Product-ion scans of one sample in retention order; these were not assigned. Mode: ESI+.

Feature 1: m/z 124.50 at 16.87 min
large (> 20 %) at m/z 58.063, 59.048, 118.084.
medium (5–20 %) at m/z 59.071, 65.037, 72.079, 73.063, 77.037, 79.053, 89.056, 108.076, 109.010, 114.088, 119.085, 120.082, 121.026, 122.096.
small (≤ 5 %) at m/z 55.054, 56.049, 58.026, 67.050, 69.033, 81.066, 91.055, 92.055, 94.063, 106.067, 111.086.

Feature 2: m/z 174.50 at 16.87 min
large (> 20 %) at m/z 73.063, 91.052, 93.067, 133.062, 135.042, 135.105, 149.022, 158.152, 163.037.
medium (5–20 %) at m/z 57.069, 65.036, 79.054, 81.069, 89.057, 102.091, 105.069, 107.049, 116.062, 133.099, 152.064, 157.088, 159.154, 160.110, 162.109, 163.120, 171.108, 171.144, 172.104.

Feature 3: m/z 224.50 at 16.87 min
large (> 20 %) at m/z 91.053, 145.099, 149.022, 149.128, 159.065, 165.055, 173.081, 177.126, 205.160, 206.158, 207.165, 217.107, 219.174, 220.184.
medium (5–20 %) at m/z 69.070, 73.063, 93.068, 115.057, 119.048, 121.028, 129.065, 131.089, 133.102, 140.999, 175.141, 189.161, 192.113, 209.155.

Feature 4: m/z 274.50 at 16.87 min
large (> 20 %) at m/z 149.022.
medium (5–20 %) at m/z 150.025, 205.084, 256.299, 270.314.
small (≤ 5 %) at m/z 57.069, 121.029, 133.099, 201.043, 239.142, 257.187, 270.275, 271.314.

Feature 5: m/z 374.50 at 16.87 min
large (> 20 %) at m/z 59.049, 149.023, 173.154, 267.003, 351.183, 357.280, 358.282, 365.291, 366.301, 367.154, 372.317.
medium (5–20 %) at m/z 112.894, 115.111, 119.047, 129.058, 175.140, 231.196, 352.221, 353.201, 355.073, 355.226, 355.273, 356.078, 359.292, 364.276, 365.160, 368.156, 371.227.

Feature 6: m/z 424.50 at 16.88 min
large (> 20 %) at m/z 337.247, 355.264, 356.270, 357.282, 358.280, 373.274, 403.245, 408.312, 410.321.
medium (5–20 %) at m/z 133.090, 135.116, 185.124, 213.162, 319.241, 338.260, 339.268, 359.277, 369.279, 374.284, 375.285, 387.291, 391.276, 404.256, 409.317, 411.332, 413.266, 415.281, 422.330.

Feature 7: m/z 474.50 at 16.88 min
large (> 20 %) at m/z 147.066, 157.123, 184.072, 221.087, 337.274, 338.276, 341.021, 342.019, 343.024, 369.123, 415.302, 429.090, 430.091, 445.119, 446.120, 447.116, 460.286, 461.314, 465.344, 466.307.
medium (5–20 %) at m/z 273.208, 295.104, 431.090, 452.244, 453.195, 461.196, 462.319, 467.192.

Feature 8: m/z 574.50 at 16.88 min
large (> 20 %) at m/z 104.105, 499.219, 523.220, 558.292, 559.296, 560.293, 568.335.
medium (5–20 %) at m/z 184.071, 500.222, 501.220, 507.245, 520.336, 524.222, 561.292, 566.321, 567.321, 569.341.
small (≤ 5 %) at m/z 86.094, 313.270, 508.251, 521.346, 525.221, 550.326, 570.344.

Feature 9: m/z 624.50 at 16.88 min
large (> 20 %) at m/z 616.173, 617.178, 618.182.
medium (5–20 %) at m/z 557.162, 558.165, 614.180, 615.186.
small (≤ 5 %) at m/z 558.295, 606.293, 610.181, 619.179.

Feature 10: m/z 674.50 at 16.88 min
large (> 20 %) at m/z 616.174, 617.179, 654.131.
medium (5–20 %) at m/z 610.142, 614.180, 618.180, 638.158, 655.137.
small (≤ 5 %) at m/z 557.162, 611.147, 615.181, 619.174, 639.155, 652.139, 661.169, 672.143.

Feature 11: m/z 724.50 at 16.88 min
large (> 20 %) at m/z 558.301, 611.149, 616.181, 654.134, 655.137, 656.136, 673.148, 701.146, 702.143.
medium (5–20 %) at m/z 184.075, 538.114, 559.306, 582.291, 610.142, 612.147, 617.183, 648.092, 657.141, 672.145, 674.147, 676.111, 692.091, 700.147, 703.146, 703.569, 707.433, 710.111, 722.122.

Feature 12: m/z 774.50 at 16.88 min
large (> 20 %) at m/z 558.296, 616.178, 617.174.
medium (5–20 %) at m/z 499.224, 559.296, 560.296, 582.300, 583.307, 614.182, 618.184, 734.060, 750.054, 750.518, 752.054, 752.462, 753.466, 758.234, 758.551, 759.216, 760.074, 760.216, 763.484, 764.132, 766.049, 767.330, 768.015, 768.486, 769.460.

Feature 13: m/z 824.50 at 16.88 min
large (> 20 %) at m/z 558.300, 559.299, 582.295, 616.180, 617.181, 654.136, 817.479.
medium (5–20 %) at m/z 499.219, 520.342, 542.317, 560.295, 614.191, 618.180, 750.046, 752.046, 766.005, 767.031, 768.022, 776.048, 777.055, 804.420, 807.522, 810.512, 812.487, 813.376, 814.299, 816.482, 818.595.

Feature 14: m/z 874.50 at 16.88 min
large (> 20 %) at m/z 542.316, 558.296, 559.305, 582.294, 616.183, 617.177.
medium (5–20 %) at m/z 499.225, 520.339, 543.322, 544.330, 560.295, 566.315, 567.332, 583.287, 614.183, 618.192, 750.066, 752.040, 850.561, 852.503, 852.570, 859.418, 862.594, 864.425, 865.402, 870.049, 871.484, 872.562.

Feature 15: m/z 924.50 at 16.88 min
large (> 20 %) at m/z 542.323, 558.297, 559.294, 582.293, 616.175, 617.176, 908.521.
medium (5–20 %) at m/z 499.222, 524.267, 543.325, 560.294, 566.323, 583.297, 614.177, 618.186, 638.148, 654.142, 655.134, 766.027, 904.562, 907.282, 909.419, 909.502, 913.491, 913.981, 915.512, 921.506, 922.003.

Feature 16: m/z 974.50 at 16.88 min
large (> 20 %) at m/z 542.317, 558.294, 559.300, 582.298, 616.173, 617.172, 964.306.
medium (5–20 %) at m/z 520.342, 560.297, 566.315, 583.297, 614.181, 618.181, 654.132, 655.135, 750.062, 823.996, 955.437, 961.880, 965.344, 966.365, 967.348, 968.363, 969.943, 970.398, 971.412, 972.440, 972.589.

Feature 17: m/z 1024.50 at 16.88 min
large (> 20 %) at m/z 520.342, 542.326, 558.296, 559.299, 582.300, 616.178, 617.182, 1008.468, 1009.481.
medium (5–20 %) at m/z 499.226, 521.341, 544.354, 560.300, 566.320, 583.291, 614.194, 618.178, 1004.589, 1005.464, 1006.458, 1007.458, 1010.457, 1011.457, 1013.485, 1015.830, 1019.644, 1020.621, 1022.627.

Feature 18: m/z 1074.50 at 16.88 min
large (> 20 %) at m/z 542.317, 558.296, 559.297, 582.296, 616.175, 617.172, 1061.656, 1062.641, 1063.670, 1064.673.
medium (5–20 %) at m/z 520.341, 523.218, 543.329, 544.341, 545.353, 560.297, 566.323, 583.298, 618.180, 1055.408, 1060.596, 1063.349, 1064.478, 1065.674, 1066.358, 1066.708, 1071.786.
small (≤ 5 %) at m/z 1067.749.

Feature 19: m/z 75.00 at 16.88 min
large (> 20 %) at m/z 59.049, 69.044.
medium (5–20 %) at m/z 53.002, 53.036, 55.054, 60.050, 60.080, 61.038.
small (≤ 5 %) at m/z 51.022, 54.004, 58.064, 65.040, 70.058, 72.080.

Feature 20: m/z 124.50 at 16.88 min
large (> 20 %) at m/z 58.066, 59.049, 118.086.
medium (5–20 %) at m/z 59.073, 65.039, 72.081, 73.065, 77.038, 78.038, 79.053, 91.057, 93.059, 97.067, 100.076, 109.067, 114.091, 117.083, 119.088, 120.081, 121.027, 122.096.
small (≤ 5 %) at m/z 55.055, 67.050, 87.043, 105.071, 107.068, 108.083, 121.069.

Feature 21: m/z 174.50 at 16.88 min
large (> 20 %) at m/z 102.092, 105.071, 107.048, 115.055, 117.067, 135.044, 149.024, 158.155, 161.098, 162.112, 163.042, 170.097.
medium (5–20 %) at m/z 55.055, 65.041, 73.066, 81.070, 91.054, 107.085, 121.029, 121.068, 130.065, 133.065, 135.102, 143.087, 152.145, 158.094, 159.100, 159.158.

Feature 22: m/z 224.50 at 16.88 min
large (> 20 %) at m/z 73.063, 149.024, 205.160, 220.184.
medium (5–20 %) at m/z 77.039, 91.053, 93.071, 121.028, 121.066, 121.103, 128.063, 131.084, 133.102, 145.098, 150.028, 159.064, 165.057, 166.076, 173.083, 177.054, 177.129, 189.161, 195.118, 206.163, 213.166, 214.097, 217.108, 219.173.

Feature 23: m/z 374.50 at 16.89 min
large (> 20 %) at m/z 59.049, 149.023, 173.155, 351.188, 357.284, 365.291, 366.296, 367.153, 372.313.
medium (5–20 %) at m/z 115.111, 119.050, 175.137, 221.119, 231.197, 289.218, 293.213, 331.247, 333.209, 341.100, 341.272, 351.258, 352.192, 355.091, 355.235, 358.285, 368.156, 369.151, 371.239.

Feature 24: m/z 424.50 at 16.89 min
large (> 20 %) at m/z 337.256, 355.266, 357.281, 358.282, 373.274, 403.245, 408.312, 409.318.
medium (5–20 %) at m/z 133.099, 199.141, 247.168, 321.260, 338.257, 339.267, 356.269, 374.279, 375.287, 376.292, 404.251, 405.248, 407.275, 410.331, 411.328, 413.267, 415.280, 416.315, 420.173, 422.328.

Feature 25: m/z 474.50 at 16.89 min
large (> 20 %) at m/z 147.067, 157.122, 184.076, 337.278, 341.020, 342.024, 429.090, 445.120, 446.120, 457.269, 460.280, 461.304, 465.340, 466.318.
medium (5–20 %) at m/z 221.083, 295.104, 338.273, 343.012, 430.087, 439.233, 447.123, 448.121, 451.292, 454.316, 462.152, 463.234, 463.346, 467.195.

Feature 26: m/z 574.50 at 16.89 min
large (> 20 %) at m/z 104.107, 499.221, 558.294, 559.298, 560.298, 568.339.
medium (5–20 %) at m/z 184.074, 500.225, 501.224, 507.249, 520.340, 523.224, 524.223, 561.297, 566.321, 567.325, 569.341.
small (≤ 5 %) at m/z 86.096, 313.275, 508.255, 521.344, 525.228, 555.290, 557.280, 562.300, 570.339.

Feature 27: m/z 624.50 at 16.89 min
large (> 20 %) at m/z 616.173, 617.178, 618.182.
medium (5–20 %) at m/z 557.161, 558.165, 614.180, 615.183, 619.176.
small (≤ 5 %) at m/z 558.296, 606.293, 610.181.

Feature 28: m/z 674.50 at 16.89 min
large (> 20 %) at m/z 616.178, 617.184.
medium (5–20 %) at m/z 610.143, 614.185, 618.185, 654.135, 655.138.
small (≤ 5 %) at m/z 557.164, 558.169, 615.179, 619.179, 638.162, 672.142.

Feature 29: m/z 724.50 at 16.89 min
large (> 20 %) at m/z 558.294, 611.145, 616.174, 617.174, 654.128, 655.134, 656.131, 673.142, 701.141, 702.139.
medium (5–20 %) at m/z 184.071, 538.115, 559.302, 582.293, 610.136, 612.143, 614.183, 618.175, 648.095, 657.134, 672.149, 674.138, 676.109, 692.082, 700.134, 703.136, 703.572, 722.113.

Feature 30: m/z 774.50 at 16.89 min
large (> 20 %) at m/z 558.293, 616.175, 617.176, 758.215.
medium (5–20 %) at m/z 542.315, 559.292, 582.291, 583.296, 618.178, 654.146, 750.052, 751.183, 751.456, 752.027, 752.475, 754.436, 759.224, 759.284, 759.531, 760.060, 760.224, 761.101, 763.376, 763.491, 767.434, 769.471, 770.528, 771.207.

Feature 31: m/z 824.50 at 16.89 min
large (> 20 %) at m/z 558.295, 582.299, 616.179, 617.177, 654.134, 766.018.
medium (5–20 %) at m/z 429.374, 542.319, 559.299, 560.303, 566.322, 583.301, 584.295, 614.172, 615.182, 638.169, 655.131, 750.028, 752.060, 767.022, 768.024, 769.018, 776.048, 808.005, 810.281, 810.524, 815.575, 817.511.

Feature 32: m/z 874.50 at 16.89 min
large (> 20 %) at m/z 542.321, 558.295, 559.292, 582.300, 616.175, 617.178.
medium (5–20 %) at m/z 483.240, 499.221, 543.317, 560.299, 566.317, 583.307, 614.188, 618.186, 676.415, 750.056, 751.069, 768.024, 851.499, 852.518, 853.435, 856.179, 857.562, 858.588, 859.457, 871.519, 872.112.
small (≤ 5 %) at m/z 866.277.

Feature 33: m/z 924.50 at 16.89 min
large (> 20 %) at m/z 542.319, 558.298, 559.293, 582.292, 616.180, 617.177.
medium (5–20 %) at m/z 499.222, 520.341, 543.323, 544.344, 560.298, 566.329, 583.298, 584.299, 614.177, 618.181, 619.178, 654.129, 766.036, 905.476, 908.462, 908.522, 910.565, 913.969, 915.483, 918.917, 920.989, 922.015.

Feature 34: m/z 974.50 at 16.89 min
large (> 20 %) at m/z 542.313, 558.298, 559.299, 560.298, 582.293, 616.177, 617.183, 654.132, 965.308, 966.353.
medium (5–20 %) at m/z 499.223, 520.344, 523.210, 543.329, 583.300, 584.297, 655.129, 766.000, 953.362, 953.931, 960.559, 963.445, 964.312, 964.375, 964.510, 967.388, 970.395, 970.581.

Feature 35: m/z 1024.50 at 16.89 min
large (> 20 %) at m/z 520.337, 542.322, 558.296, 559.295, 582.295, 616.174, 617.177.
medium (5–20 %) at m/z 499.224, 521.345, 543.335, 544.334, 560.300, 566.310, 583.302, 614.187, 618.180, 1001.517, 1001.643, 1002.290, 1005.537, 1006.458, 1007.456, 1008.466, 1009.490, 1009.637, 1015.449, 1018.557, 1022.649.

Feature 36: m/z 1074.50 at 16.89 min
large (> 20 %) at m/z 558.294, 559.294, 582.299, 616.179, 617.175, 1061.646, 1062.652, 1063.682, 1064.669, 1065.661.
medium (5–20 %) at m/z 499.214, 520.340, 542.318, 543.337, 544.334, 560.304, 566.314, 583.282, 618.191, 1054.744, 1056.445, 1059.524, 1062.444, 1063.159, 1070.663.
small (≤ 5 %) at m/z 584.297, 1051.729, 1068.843.

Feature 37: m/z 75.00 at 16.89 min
large (> 20 %) at m/z 59.049, 69.043.
medium (5–20 %) at m/z 53.001, 60.048, 60.082, 61.031, 72.077, 73.062.
small (≤ 5 %) at m/z 53.037, 70.064, 72.043.

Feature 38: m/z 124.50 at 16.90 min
large (> 20 %) at m/z 58.066, 59.049, 59.073, 73.065, 118.087.
medium (5–20 %) at m/z 55.054, 58.029, 60.048, 61.030, 65.040, 72.081, 74.064, 77.039, 80.051, 81.068, 91.056, 100.076, 103.048, 106.066, 107.057, 107.080, 109.010, 114.069, 114.091, 117.061, 119.089, 121.029, 122.096.

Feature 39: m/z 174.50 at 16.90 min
large (> 20 %) at m/z 135.044, 149.023, 158.155, 162.115.
medium (5–20 %) at m/z 65.038, 73.066, 81.071, 91.054, 93.068, 102.092, 105.070, 115.053, 117.069, 121.029, 123.080, 130.065, 133.066, 134.089, 135.100, 151.105, 152.144, 155.106, 158.099, 159.155, 160.093, 163.039, 163.122, 171.150.

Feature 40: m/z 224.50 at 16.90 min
large (> 20 %) at m/z 73.065, 91.054, 93.070, 149.023, 159.064, 165.055, 177.054, 205.158, 206.160, 207.163, 209.163, 211.202, 217.113, 220.182.
medium (5–20 %) at m/z 69.071, 95.085, 121.028, 121.065, 137.095, 145.100, 173.082, 181.109, 187.143, 189.166, 208.122, 215.130, 219.177, 222.109.

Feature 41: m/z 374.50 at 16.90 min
large (> 20 %) at m/z 59.048, 149.023, 173.154, 351.181, 357.281, 365.291, 366.297, 367.151, 372.315.
medium (5–20 %) at m/z 115.109, 119.047, 129.053, 175.138, 275.206, 303.233, 331.253, 333.212, 352.186, 353.211, 355.073, 355.231, 356.076, 357.226, 358.292, 367.296, 368.154, 371.102, 371.239.

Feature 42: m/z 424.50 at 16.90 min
large (> 20 %) at m/z 337.257, 355.264, 356.265, 357.279, 358.284, 373.274, 375.289, 403.246, 408.310, 409.316, 410.323.
medium (5–20 %) at m/z 149.023, 185.122, 209.121, 215.180, 221.088, 338.255, 339.270, 369.275, 374.278, 404.254, 405.100, 405.238, 407.215, 409.179, 411.317, 415.296, 422.332.

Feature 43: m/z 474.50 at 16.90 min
large (> 20 %) at m/z 147.065, 157.121, 184.072, 215.167, 337.272, 341.016, 342.018, 427.317, 429.090, 433.297, 445.118, 445.325, 446.120, 453.217, 457.237, 460.282, 461.312, 465.332, 466.310, 467.303, 468.330.
medium (5–20 %) at m/z 221.084, 281.048, 431.086, 463.338, 467.203, 470.213, 472.345.

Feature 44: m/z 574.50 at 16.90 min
large (> 20 %) at m/z 499.223, 558.295, 559.299, 560.299, 568.338.
medium (5–20 %) at m/z 104.107, 184.074, 500.225, 501.219, 507.245, 520.341, 523.222, 561.297, 566.323, 567.321, 569.341.
small (≤ 5 %) at m/z 86.096, 313.275, 466.296, 508.251, 521.346, 524.219, 525.221, 555.298, 562.293, 570.349.

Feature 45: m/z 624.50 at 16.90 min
large (> 20 %) at m/z 616.178, 617.183, 618.186.
medium (5–20 %) at m/z 557.163, 558.167, 614.186, 615.191.
small (≤ 5 %) at m/z 558.298, 610.187, 619.181.

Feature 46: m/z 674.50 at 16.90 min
large (> 20 %) at m/z 616.177, 617.181.
medium (5–20 %) at m/z 610.141, 614.183, 618.181, 654.134, 655.138.
small (≤ 5 %) at m/z 557.164, 611.140, 615.184, 619.172, 638.160, 639.156, 661.175, 672.144.

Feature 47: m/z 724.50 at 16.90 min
large (> 20 %) at m/z 558.291, 611.143, 616.174, 617.175, 654.128, 655.135, 656.135, 673.137, 701.140, 702.132.
medium (5–20 %) at m/z 184.072, 559.294, 582.295, 610.146, 612.132, 614.170, 618.177, 648.095, 657.132, 674.144, 676.109, 692.084, 700.132, 701.553, 703.133, 703.567, 706.161, 722.116.

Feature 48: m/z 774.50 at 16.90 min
large (> 20 %) at m/z 558.297, 582.288, 616.173, 617.180, 751.463.
medium (5–20 %) at m/z 499.218, 559.297, 560.298, 614.191, 618.176, 750.055, 751.054, 751.616, 752.473, 753.471, 758.225, 759.221, 760.076, 760.221, 761.097, 761.435, 762.410, 764.121, 766.011, 766.122, 767.299, 770.517, 771.214.

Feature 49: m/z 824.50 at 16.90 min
large (> 20 %) at m/z 558.295, 559.299, 582.299, 616.181, 617.172, 654.135, 766.033.
medium (5–20 %) at m/z 499.228, 500.228, 542.313, 551.497, 560.299, 566.331, 612.155, 614.172, 750.051, 751.056, 752.053, 753.045, 767.021, 768.034, 770.012, 776.046, 809.330, 810.295, 812.507, 815.638, 818.578.

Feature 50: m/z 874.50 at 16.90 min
large (> 20 %) at m/z 542.325, 558.298, 559.294, 582.297, 616.178, 617.185.
medium (5–20 %) at m/z 520.340, 543.330, 560.297, 565.497, 566.335, 577.511, 583.305, 584.296, 614.190, 618.192, 750.044, 751.065, 766.028, 850.782, 851.544, 858.573, 859.475, 860.396, 864.250, 866.016, 866.585, 867.413.

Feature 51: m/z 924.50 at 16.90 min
large (> 20 %) at m/z 558.298, 559.296, 582.293, 616.181, 617.182.
medium (5–20 %) at m/z 499.223, 520.338, 542.323, 543.322, 544.337, 560.304, 583.308, 614.171, 618.172, 654.142, 655.134, 766.017, 903.426, 906.285, 908.529, 909.512, 910.544, 911.529, 913.462, 915.977, 917.943, 921.496, 922.006.

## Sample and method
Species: Homo sapiens
Mass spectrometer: TripleTOF 5600+
Material: serum
Clinical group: NASH with hepatocellular carcinoma
Method: SWATH positive mode
Dataset: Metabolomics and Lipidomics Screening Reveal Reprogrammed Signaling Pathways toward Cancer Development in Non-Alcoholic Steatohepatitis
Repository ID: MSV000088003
